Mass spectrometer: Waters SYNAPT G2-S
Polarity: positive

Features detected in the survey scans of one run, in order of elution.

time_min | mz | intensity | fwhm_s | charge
4.75 | 368.425 | 5.2e2 | 98 | -
4.75 | 296.295 | 5.2e2 | 40 | -
4.75 | 209.012 | 4.1e2 | 73 | -
4.75 | 102.092 | 3.3e2 | 33 | -
4.83 | 126.066 | 9.3e2 | 15 | -
4.83 | 209.165 | 5.1e2 | 37 | -
4.83 | 148.043 | 3.5e2 | 20 | -
4.83 | 268.977 | 3.3e2 | 80 | -
4.89 | 429.088 | 8.8e2 | 139 | -
4.89 | 689.197 | 7.5e2 | 180 | -
4.89 | 521.984 | 5.6e2 | 15 | -
4.89 | 417.033 | 5.4e2 | 111 | -
4.95 | 285.046 | 9.1e2 | 20 | -
4.95 | 389.054 | 8.8e2 | 20 | -
4.95 | 503.107 | 7.1e2 | 105 | 1
4.95 | 342.016 | 6.4e2 | 72 | -
4.95 | 468.979 | 6.1e2 | 20 | -
4.95 | 711.063 | 6.0e2 | 15 | -
4.95 | 452.043 | 3.4e2 | 17 | -
4.95 | 328.210 | 3.2e2 | 89 | -
5.03 | 177.044 | 1.1e3 | 17 | -
5.03 | 606.059 | 1.1e3 | 15 | -
5.03 | 552.058 | 1.1e3 | 17 | -
5.03 | 179.041 | 1.1e3 | 24 | -
5.03 | 395.046 | 1.1e3 | 20 | -
5.03 | 283.049 | 9.4e2 | 20 | -
5.03 | 495.061 | 7.3e2 | 24 | -
5.03 | 823.068 | 5.8e2 | 17 | -
5.03 | 413.980 | 4.4e2 | 24 | -
5.03 | 476.304 | 3.8e2 | 37 | -
5.09 | 357.067 | 8.8e2 | 82 | -
5.09 | 358.981 | 7.2e2 | 24 | -
5.09 | 389.268 | 6.9e2 | 40 | -
5.09 | 326.966 | 6.8e2 | 102 | -
5.09 | 519.984 | 6.7e2 | 28 | -
5.09 | 360.974 | 6.2e2 | 20 | -
5.09 | 466.981 | 5.7e2 | 24 | -
5.09 | 291.993 | 4.8e2 | 37 | -
5.09 | 400.982 | 4.7e2 | 57 | -
5.09 | 151.097 | 3.1e2 | 45 | -
